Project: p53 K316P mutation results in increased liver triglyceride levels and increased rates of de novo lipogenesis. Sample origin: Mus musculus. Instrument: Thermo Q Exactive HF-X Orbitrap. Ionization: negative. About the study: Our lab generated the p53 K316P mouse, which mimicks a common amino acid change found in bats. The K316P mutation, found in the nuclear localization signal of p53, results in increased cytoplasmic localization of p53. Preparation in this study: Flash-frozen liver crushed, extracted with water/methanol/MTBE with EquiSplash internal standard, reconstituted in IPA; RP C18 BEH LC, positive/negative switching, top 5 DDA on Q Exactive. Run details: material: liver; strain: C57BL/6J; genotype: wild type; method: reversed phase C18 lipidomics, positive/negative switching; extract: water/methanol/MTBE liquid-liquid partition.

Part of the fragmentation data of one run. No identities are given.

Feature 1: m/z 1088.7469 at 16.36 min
>25%	805.9851 / 709.2105 / 302.2381 / 259.2904 / 256.2035 / 197.1289 / 155.0813 / 143.1186 / 76.9977

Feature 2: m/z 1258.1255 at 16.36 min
>25%	565.6022 / 402.8313 / 115.0969 / 94.1039

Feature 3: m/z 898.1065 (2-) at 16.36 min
>25%	1592.5811 / 1440.9395 / 1061.6505 / 679.4041 / 227.2012 / 217.1993

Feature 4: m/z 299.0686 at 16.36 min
>25%	299.0680 / 278.9841 / 257.0217
5-25%	259.0011 / 253.2537 / 232.9844 / 217.2027 / 213.0148 / 210.0325 / 193.2185 / 163.1667

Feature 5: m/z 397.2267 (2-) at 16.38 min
>25%	397.2263 / 96.9591
5-25%	376.9898 / 356.9814 / 311.9154 / 302.1922 / 290.9882 / 244.7319 / 134.5182 / 129.8889 / 109.3705 / 71.4345 / 61.0061 / 60.5122 / 60.2929 / 51.7772

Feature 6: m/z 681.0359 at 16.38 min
>25%	681.0392 / 550.6471 / 452.0369 / 415.8339 / 302.2427 / 213.0152 / 195.0861 / 157.9199 / 106.9596 / 61.0065

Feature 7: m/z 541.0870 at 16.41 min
>25%	497.0970 / 213.0146
5-25%	257.0046 / 216.8790 / 195.0244
<5%	119.8708 / 110.9297

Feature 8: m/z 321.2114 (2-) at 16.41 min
>25%	321.2110 / 96.9592
5-25%	300.9920 / 254.9866 / 61.0071
<5%	280.9819 / 252.9897 / 196.3188 / 195.5047 / 92.9951

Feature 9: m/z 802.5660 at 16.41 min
>25%	799.4523 / 353.2886 / 279.2339 / 217.2372 / 216.8937 / 168.0010 / 106.0152 / 86.9187

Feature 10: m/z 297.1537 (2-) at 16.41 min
>25%	297.1535
5-25%	256.9846 / 217.2187 / 183.0119
<5%	276.9907 / 268.8734 / 248.9957 / 228.9889 / 184.0188 / 183.1387 / 177.7296 / 166.6785 / 153.5619 / 120.5635 / 114.3041 / 108.9895 / 85.3983 / 78.7755 / 64.8536 / 60.7180 / 51.6296

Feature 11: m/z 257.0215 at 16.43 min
>25%	257.0219 / 214.9157 / 213.0141
5-25%	236.9964 / 216.9896 / 214.9411 / 190.9936 / 118.8718 / 60.9609

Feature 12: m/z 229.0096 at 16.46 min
>25%	229.0094

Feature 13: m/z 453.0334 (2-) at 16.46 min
>25%	453.0349 / 213.0149 / 143.0110
5-25%	466.6516 / 447.0829 / 408.4288 / 321.3528 / 278.2674 / 220.9564 / 117.3174 / 112.9846 / 107.8696 / 104.4749 / 101.5639 / 61.0067 / 59.4590 / 52.8828

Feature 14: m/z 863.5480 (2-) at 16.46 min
>25%	703.0756 / 401.7479 / 230.9966 / 213.0141 / 94.9544 / 82.7993 / 80.0382 / 69.8301 / 61.0137

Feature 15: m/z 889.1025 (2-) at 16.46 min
>25%	564.5864 / 427.0848 / 343.3712 / 227.2026
5-25%	728.5771 / 317.4100 / 308.9574 / 232.3542 / 199.1703

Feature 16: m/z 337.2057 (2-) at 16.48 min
>25%	337.2061 / 96.9589
5-25%	316.9807
<5%	302.2457 / 296.9966 / 268.9829 / 266.9867 / 216.6929 / 216.6565 / 152.9046 / 134.5910 / 94.5976 / 79.7438 / 66.6809 / 61.0075 / 61.0044 / 60.7473 / 51.8260

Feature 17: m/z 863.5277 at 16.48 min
>25%	706.8199 / 680.6722 / 278.1033 / 213.0130 / 210.1738 / 102.8664 / 87.9309 / 61.0113

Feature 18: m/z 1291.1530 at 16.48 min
>25%	974.0602 / 630.4972 / 416.2337 / 310.2602

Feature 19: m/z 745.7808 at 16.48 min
>25%	702.6046 / 148.7881 / 135.7197 / 89.7430 / 86.0141 / 64.4268 / 61.0027

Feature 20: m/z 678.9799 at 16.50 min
>25%	166.9920
5-25%	678.9777 / 314.9867 / 61.0159
<5%	457.8817 / 429.1752 / 313.0120 / 249.9651 / 61.0129

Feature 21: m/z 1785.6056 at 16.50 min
>25%	540.4516 / 539.4491 / 495.4547 / 430.7204
5-25%	818.4498 / 557.4528 / 335.6107 / 161.7808

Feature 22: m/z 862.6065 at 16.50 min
>25%	713.5361 / 582.1763 / 507.6936 / 213.0147 / 67.0330 / 61.0171 / 61.0141

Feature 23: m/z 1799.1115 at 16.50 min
>25%	713.6254 / 418.9657 / 302.1871 / 189.0363
5-25%	162.1053

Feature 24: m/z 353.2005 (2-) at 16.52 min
>25%	353.2008 / 96.9590
5-25%	266.9867 / 61.0056
<5%	332.9832 / 312.9900 / 292.9808 / 122.9746 / 97.2640 / 91.2111 / 89.8676 / 88.1551 / 79.9559 / 66.6535 / 66.6496 / 58.4846 / 55.9036

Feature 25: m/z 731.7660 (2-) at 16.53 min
>25%	215.6692 / 60.8334
5-25%	301.2754 / 136.0004 / 111.2397 / 96.9586 / 77.8279 / 60.8364 / 58.9741 / 51.1390

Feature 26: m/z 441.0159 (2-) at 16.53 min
>25%	441.0182
5-25%	243.1298 / 228.5772 / 111.1422 / 103.6179 / 96.9591 / 79.7698 / 76.4090 / 74.7533 / 72.6161 / 70.5386 / 66.9965 / 65.7393 / 65.2492 / 61.0068 / 56.6131 / 50.7841

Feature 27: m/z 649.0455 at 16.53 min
>25%	649.0453 / 435.0236
5-25%	570.0756 / 376.7303 / 325.6752 / 295.0562 / 97.9401 / 61.0114

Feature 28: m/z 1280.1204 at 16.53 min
>25%	1265.4779 / 708.0170 / 302.1888 / 184.5840 / 152.5345 / 112.2553 / 89.7989

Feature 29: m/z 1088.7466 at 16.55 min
>25%	1088.7330 / 709.8014 / 463.9886 / 256.2038 / 197.1297 / 186.1244 / 155.0820 / 143.1186 / 114.0096 / 84.9658

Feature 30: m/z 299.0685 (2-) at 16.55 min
>25%	299.0675 / 278.9843 / 257.0215
5-25%	265.8553 / 258.0261 / 253.2555 / 242.5268 / 238.9923 / 235.1250 / 232.9834 / 217.4369 / 213.0148 / 190.3263 / 116.9948 / 89.5101
<5%	66.5111

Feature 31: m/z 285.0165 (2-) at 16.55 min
>25%	264.9910 / 257.0228 / 244.9845
5-25%	276.5473 / 263.0199 / 224.9962 / 216.9897 / 178.9930 / 69.3453 / 66.0717 / 65.3750 / 61.2502 / 61.0121 / 53.6747

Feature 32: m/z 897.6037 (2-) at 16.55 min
>25%	1131.7908 / 744.7889 / 708.8386 / 672.3422 / 601.3188 / 451.2305 / 324.8744 / 227.2020 / 191.3551

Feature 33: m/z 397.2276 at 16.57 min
>25%	397.2270 / 96.9591
5-25%	339.1967 / 328.9841 / 302.2333 / 125.9267 / 121.9622 / 61.0063 / 53.9210

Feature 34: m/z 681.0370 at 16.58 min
>25%	681.0334 / 633.9133 / 550.2349 / 519.8973 / 302.2314 / 254.0875 / 69.8993 / 61.0060

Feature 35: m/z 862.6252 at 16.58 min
>25%	716.2360 / 526.8470 / 437.5322 / 437.4670 / 364.3355 / 285.2502 / 253.7798 / 213.0142 / 176.8717 / 145.0076 / 77.0146 / 61.0061

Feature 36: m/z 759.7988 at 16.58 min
>25%	531.0529 / 398.7674 / 302.1889 / 282.2139 / 238.7569 / 164.0072 / 70.0371 / 61.0026

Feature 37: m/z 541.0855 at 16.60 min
>25%	497.0961 / 213.0142
5-25%	257.0050 / 231.0240 / 216.8875 / 195.0233

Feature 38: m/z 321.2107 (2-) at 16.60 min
>25%	321.2107 / 96.9591
5-25%	300.9899 / 254.9856 / 252.9891
<5%	280.9836 / 260.9944 / 206.2856 / 193.5077 / 91.9033 / 83.5092 / 68.9473 / 65.3616 / 61.2854 / 61.0058 / 51.1732

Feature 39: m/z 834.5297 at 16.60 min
>25%	608.4943 / 530.7015 / 494.8459 / 481.8256 / 402.7047 / 283.2653 / 226.1185 / 220.9195 / 61.0167 / 61.0135

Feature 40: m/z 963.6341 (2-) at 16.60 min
>25%	1908.1127 / 1421.5908 / 849.0339 / 300.0004 / 227.2013 / 210.0179
5-25%	1220.0118 / 504.4475 / 259.8031 / 197.9562 / 195.1039 / 181.9947 / 139.2076 / 133.5932

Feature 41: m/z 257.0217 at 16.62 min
>25%	216.9887 / 213.0141 / 61.0062
5-25%	239.1638 / 236.9967 / 228.9884 / 182.0816 / 152.1686 / 92.9944

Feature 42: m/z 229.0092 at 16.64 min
>25%	229.0091

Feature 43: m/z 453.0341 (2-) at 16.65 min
>25%	453.0339 / 218.8292 / 213.0141
5-25%	414.4948 / 389.0124 / 303.8298 / 143.0109 / 112.9842 / 106.7140 / 91.6961 / 63.9321 / 55.1442 / 53.2528

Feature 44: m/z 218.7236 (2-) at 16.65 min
>25%	198.9995 / 198.9816 / 178.9922 / 170.9868
5-25%	190.9898 / 177.1401 / 154.9923 / 143.3444 / 143.0836 / 110.7703 / 81.7159 / 66.6096 / 60.6570 / 52.5816 / 51.4133

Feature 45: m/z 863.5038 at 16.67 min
>25%	435.0130 / 302.1920 / 271.0929 / 252.2428 / 246.7515 / 213.0137 / 178.9679 / 61.0082 / 61.0051

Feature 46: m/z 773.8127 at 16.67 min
>25%	548.1765 / 291.7375 / 217.2335 / 58.0527
5-25%	262.0707

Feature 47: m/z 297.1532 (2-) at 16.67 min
>25%	297.1529
5-25%	276.9902 / 256.9844 / 183.0114
<5%	248.3765 / 228.9886 / 219.8626 / 217.2289 / 197.6073 / 183.1386 / 181.2692 / 149.8723 / 131.8909 / 96.8869 / 93.5679 / 92.9268 / 90.1761 / 77.6730 / 73.9886 / 60.7170 / 59.6925

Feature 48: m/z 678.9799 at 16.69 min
>25%	166.9920
5-25%	678.9806 / 314.9857 / 61.0147
<5%	553.4366 / 200.8224 / 90.0435

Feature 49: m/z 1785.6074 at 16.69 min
>25%	713.1259 / 557.4578 / 539.4471 / 495.4612
5-25%	1299.7191 / 281.2835 / 260.0607 / 205.7508 / 123.2596

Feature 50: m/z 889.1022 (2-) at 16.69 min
>25%	227.2012
5-25%	418.0225 / 282.2038 / 152.1258

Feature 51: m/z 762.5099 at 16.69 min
>25%	515.9904 / 302.2361 / 295.9146 / 61.0037

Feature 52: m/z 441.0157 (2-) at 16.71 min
>25%	441.0174
5-25%	405.7660 / 290.2943 / 282.6844 / 211.3403 / 178.8375 / 154.6876 / 144.9631 / 143.9058 / 120.2603 / 114.2543 / 96.9592 / 90.5633 / 80.7855 / 61.0157 / 57.2289

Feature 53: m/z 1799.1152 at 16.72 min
>25%	1430.6034 / 1417.9625 / 1092.1656 / 694.0251 / 308.5606 / 302.2369 / 264.6376 / 158.9248 / 155.8855

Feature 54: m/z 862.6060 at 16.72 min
>25%	660.1857 / 302.1889 / 213.0130 / 61.0156
5-25%	525.7621 / 118.0375 / 64.8980

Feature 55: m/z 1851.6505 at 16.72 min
>25%	1103.1359 / 713.5061 / 325.4665 / 274.3934

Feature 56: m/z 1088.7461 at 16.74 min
>25%	1088.7467 / 893.6163 / 302.2391 / 256.2036 / 197.1289 / 186.1241
5-25%	837.8303 / 721.3250 / 718.4792 / 709.3130 / 333.9438 / 209.0445 / 196.7980 / 183.1153 / 155.0811 / 143.1180

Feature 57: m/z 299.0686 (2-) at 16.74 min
>25%	299.0685 / 278.9852 / 257.0213
5-25%	305.0635 / 302.2348 / 253.2541 / 248.9974 / 232.9856 / 228.9912 / 213.0146 / 119.7269 / 72.2956 / 61.0073
<5%	185.1866 / 153.5925 / 104.0723

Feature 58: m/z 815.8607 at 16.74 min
>25%	766.9625 / 450.3889 / 417.3622 / 313.2209 / 259.9597 / 253.8342 / 224.9470 / 200.0788 / 61.0072 / 60.0883

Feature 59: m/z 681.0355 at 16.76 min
>25%	681.0320 / 266.0064 / 213.0136 / 166.9905 / 65.9411 / 61.0837 / 61.0140

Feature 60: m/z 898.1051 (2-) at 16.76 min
>25%	1323.1725 / 227.2017 / 216.0452 / 216.0204 / 158.9246
5-25%	297.2575 / 197.9586 / 179.5548
